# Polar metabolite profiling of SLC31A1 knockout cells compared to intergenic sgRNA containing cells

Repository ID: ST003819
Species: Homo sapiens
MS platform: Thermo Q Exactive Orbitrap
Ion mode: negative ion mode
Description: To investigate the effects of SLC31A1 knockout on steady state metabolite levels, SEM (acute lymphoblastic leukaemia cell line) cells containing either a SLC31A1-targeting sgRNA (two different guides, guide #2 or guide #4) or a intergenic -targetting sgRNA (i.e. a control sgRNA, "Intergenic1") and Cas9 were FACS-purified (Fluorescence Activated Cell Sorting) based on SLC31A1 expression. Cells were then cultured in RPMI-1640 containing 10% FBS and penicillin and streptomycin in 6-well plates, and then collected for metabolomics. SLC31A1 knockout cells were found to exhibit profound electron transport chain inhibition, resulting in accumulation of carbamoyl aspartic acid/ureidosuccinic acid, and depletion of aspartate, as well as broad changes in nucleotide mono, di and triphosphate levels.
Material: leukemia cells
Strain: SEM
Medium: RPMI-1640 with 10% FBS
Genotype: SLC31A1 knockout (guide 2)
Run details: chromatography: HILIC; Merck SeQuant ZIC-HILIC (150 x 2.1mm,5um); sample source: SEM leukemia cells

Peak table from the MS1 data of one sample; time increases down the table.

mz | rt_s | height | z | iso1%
372.958 | 415 | 2.3e5 | - | -
87.997 | 415 | 1.7e5 | - | -
307.002 | 415 | 1.4e5 | - | -
338.958 | 415 | 1.2e5 | - | -
127.040 | 415 | 1.2e5 | - | -
129.092 | 415 | 9.7e4 | - | -
576.916 | 415 | 9.6e4 | - | -
198.004 | 415 | 9.4e4 | - | -
352.971 | 415 | 8.4e4 | - | -
394.753 | 416 | 4.1e5 | - | -
586.993 | 416 | 3.8e5 | - | -
693.002 | 416 | 3.5e5 | - | -
162.041 | 416 | 2.6e5 | - | -
395.183 | 416 | 2.0e5 | - | -
139.989 | 416 | 1.9e5 | - | -
124.994 | 416 | 1.4e5 | - | -
236.105 | 416 | 1.1e5 | - | -
159.030 | 416 | 9.1e4 | - | -
416.947 | 418 | 6.9e5 | 1 | 14
217.035 | 418 | 5.0e5 | - | -
213.041 | 418 | 3.3e5 | - | -
154.003 | 418 | 1.8e5 | - | -
520.963 | 418 | 1.7e5 | - | -
111.045 | 418 | 1.3e5 | - | -
185.022 | 418 | 1.3e5 | - | -
100.985 | 418 | 1.1e5 | - | -
495.892 | 418 | 1.1e5 | - | -
194.906 | 418 | 9.8e4 | - | -
106.996 | 419 | 1.1e6 | - | -
381.970 | 419 | 4.5e5 | - | -
277.057 | 419 | 4.4e5 | - | -
187.025 | 419 | 4.3e5 | - | -
107.991 | 419 | 1.4e5 | - | -
395.051 | 419 | 1.2e5 | - | -
168.050 | 419 | 1.0e5 | - | -
336.899 | 419 | 8.5e4 | - | -
153.992 | 420 | 3.0e5 | - | -
274.481 | 420 | 1.7e5 | - | -
294.179 | 420 | 1.2e5 | - | -
527.006 | 420 | 1.1e5 | - | -
238.128 | 420 | 9.2e4 | - | -
161.989 | 420 | 8.8e4 | - | -
205.035 | 421 | 6.1e5 | - | -
174.041 | 421 | 3.5e5 | - | -
109.041 | 421 | 1.2e5 | - | -
557.986 | 422 | 7.6e5 | - | -
594.962 | 422 | 4.6e5 | - | -
395.169 | 422 | 3.5e5 | - | -
378.076 | 422 | 1.5e5 | - | -
200.018 | 422 | 1.3e5 | - | -
516.925 | 422 | 1.1e5 | - | -
99.011 | 422 | 9.4e4 | - | -
113.036 | 423 | 1.4e6 | 1 | 6
558.978 | 423 | 3.1e5 | - | -
595.955 | 423 | 3.0e5 | - | -
426.999 | 423 | 2.1e5 | - | -
154.003 | 423 | 1.4e5 | - | -
330.015 | 425 | 9.9e5 | - | -
245.011 | 425 | 9.1e5 | - | -
387.821 | 425 | 6.9e5 | - | -
342.960 | 425 | 4.8e5 | - | -
389.819 | 425 | 3.9e5 | - | -
660.957 | 425 | 3.5e5 | 1 | 30
522.877 | 425 | 2.7e5 | - | -
288.922 | 425 | 2.6e5 | - | -
296.476 | 425 | 1.8e5 | - | -
333.028 | 425 | 1.8e5 | - | -
262.065 | 425 | 1.5e5 | - | -
108.992 | 425 | 1.1e5 | - | -
95.014 | 425 | 8.9e4 | - | -
116.072 | 426 | 8.4e5 | - | -
158.014 | 426 | 5.2e5 | - | -
442.959 | 426 | 3.9e5 | - | -
403.052 | 426 | 3.1e5 | 1 | 20
431.064 | 426 | 2.8e5 | - | -
244.015 | 426 | 2.4e5 | - | -
394.763 | 426 | 2.1e5 | - | -
215.838 | 426 | 1.5e5 | - | -
197.915 | 426 | 1.4e5 | - | -
304.036 | 426 | 1.3e5 | - | -
578.965 | 426 | 1.2e5 | - | -
341.964 | 426 | 1.1e5 | - | -
217.836 | 426 | 8.9e4 | - | -
305.032 | 427 | 5.7e5 | - | -
359.043 | 427 | 3.0e5 | - | -
115.004 | 427 | 2.5e5 | - | -
391.994 | 427 | 2.1e5 | - | -
658.991 | 427 | 1.9e5 | - | -
596.959 | 427 | 1.5e5 | - | -
438.948 | 427 | 1.5e5 | - | -
363.038 | 427 | 1.5e5 | - | -
437.057 | 427 | 1.5e5 | - | -
171.066 | 427 | 1.3e5 | - | -
361.022 | 427 | 1.2e5 | - | -
256.236 | 427 | 1.1e5 | - | -
559.983 | 427 | 1.1e5 | - | -
243.023 | 427 | 1.1e5 | - | -
189.041 | 428 | 1.0e6 | 1 | 11
151.040 | 428 | 3.6e5 | - | -
395.177 | 428 | 2.9e5 | - | -
163.113 | 428 | 2.4e5 | - | -
359.985 | 428 | 1.5e5 | - | -
123.045 | 428 | 9.9e4 | - | -
319.042 | 428 | 9.5e4 | - | -
606.053 | 428 | 9.4e4 | - | -
276.044 | 428 | 9.2e4 | - | -
121.082 | 428 | 8.6e4 | - | -
241.035 | 429 | 1.3e6 | 1 | 14
321.019 | 429 | 3.1e5 | - | -
153.019 | 429 | 2.1e5 | - | -
263.017 | 429 | 2.1e5 | - | -
637.010 | 429 | 1.3e5 | - | -
411.038 | 429 | 1.1e5 | - | -
420.937 | 429 | 1.1e5 | - | -
483.078 | 429 | 1.1e5 | - | -
359.974 | 429 | 9.4e4 | - | -
237.487 | 429 | 9.2e4 | - | -
179.035 | 430 | 6.7e5 | - | -
223.025 | 430 | 4.0e5 | 1 | 17
360.971 | 430 | 3.5e5 | - | -
365.008 | 430 | 3.2e5 | - | -
192.051 | 430 | 3.2e5 | - | -
395.007 | 430 | 1.9e5 | - | -
273.025 | 430 | 1.9e5 | - | -
353.037 | 430 | 1.7e5 | - | -
375.998 | 430 | 1.1e5 | - | -
94.030 | 430 | 9.1e4 | - | -
657.035 | 430 | 8.8e4 | - | -
151.026 | 432 | 1.7e5 | - | -
245.030 | 432 | 1.4e5 | - | -
167.035 | 432 | 1.3e5 | - | -
395.187 | 432 | 9.5e4 | - | -
109.029 | 432 | 9.4e4 | - | -
291.008 | 432 | 9.1e4 | - | -
257.030 | 433 | 3.3e5 | - | -
394.756 | 433 | 3.0e5 | - | -
263.997 | 433 | 2.5e5 | - | -
197.911 | 433 | 2.1e5 | - | -
395.995 | 433 | 1.2e5 | - | -
415.001 | 433 | 1.2e5 | - | -
456.939 | 433 | 1.1e5 | - | -
395.015 | 433 | 9.6e4 | - | -
108.003 | 434 | 3.0e5 | - | -
269.030 | 434 | 1.5e5 | - | -
292.965 | 434 | 9.0e4 | - | -
586.993 | 435 | 1.1e6 | 1 | 21
136.994 | 435 | 2.5e5 | - | -
198.063 | 435 | 2.0e5 | - | -
154.049 | 435 | 1.2e5 | - | -
182.995 | 435 | 1.1e5 | - | -
131.035 | 435 | 1.0e5 | - | -
227.202 | 435 | 9.7e4 | - | -
366.997 | 435 | 9.1e4 | - | -
237.124 | 436 | 4.5e5 | - | -
372.971 | 436 | 4.5e5 | 1 | 17
80.965 | 436 | 4.1e5 | - | -
258.921 | 436 | 2.1e5 | - | -
472.942 | 436 | 1.8e5 | - | -
154.003 | 436 | 1.8e5 | - | -
245.015 | 436 | 9.3e4 | - | -
277.996 | 436 | 8.9e4 | - | -
106.996 | 437 | 1.3e6 | - | -
629.005 | 437 | 3.2e5 | - | -
108.003 | 437 | 2.9e5 | - | -
329.052 | 437 | 2.7e5 | - | -
85.029 | 437 | 2.4e5 | - | -
219.969 | 437 | 2.0e5 | - | -
201.004 | 437 | 1.9e5 | - | -
293.997 | 437 | 8.8e4 | - | -
323.062 | 438 | 1.0e6 | - | -
366.970 | 438 | 5.5e5 | - | -
171.041 | 438 | 4.5e5 | - | -
294.993 | 438 | 2.9e5 | - | -
371.975 | 438 | 1.6e5 | - | -
197.958 | 438 | 9.1e4 | - | -
319.067 | 440 | 4.5e5 | - | -
263.041 | 440 | 3.8e5 | - | -
166.015 | 440 | 2.0e5 | - | -
394.751 | 440 | 1.9e5 | - | -
206.031 | 440 | 1.5e5 | - | -
203.056 | 440 | 1.2e5 | - | -
145.051 | 440 | 1.2e5 | - | -
157.014 | 440 | 1.2e5 | - | -
343.068 | 440 | 1.0e5 | - | -
139.040 | 440 | 9.9e4 | - | -
243.990 | 440 | 9.5e4 | - | -
152.996 | 441 | 1.1e6 | - | -
548.967 | 441 | 3.9e5 | 1 | 27
162.041 | 441 | 3.8e5 | - | -
271.046 | 441 | 1.9e5 | - | -
104.035 | 441 | 1.6e5 | - | -
108.992 | 441 | 1.2e5 | - | -
432.920 | 441 | 1.1e5 | - | -
211.025 | 441 | 1.0e5 | - | -
371.062 | 441 | 8.9e4 | - | -
106.996 | 442 | 1.4e6 | - | -
298.003 | 442 | 5.5e5 | 1 | 15
311.041 | 442 | 3.3e5 | - | -
259.046 | 442 | 3.2e5 | - | -
125.007 | 442 | 1.5e5 | - | -
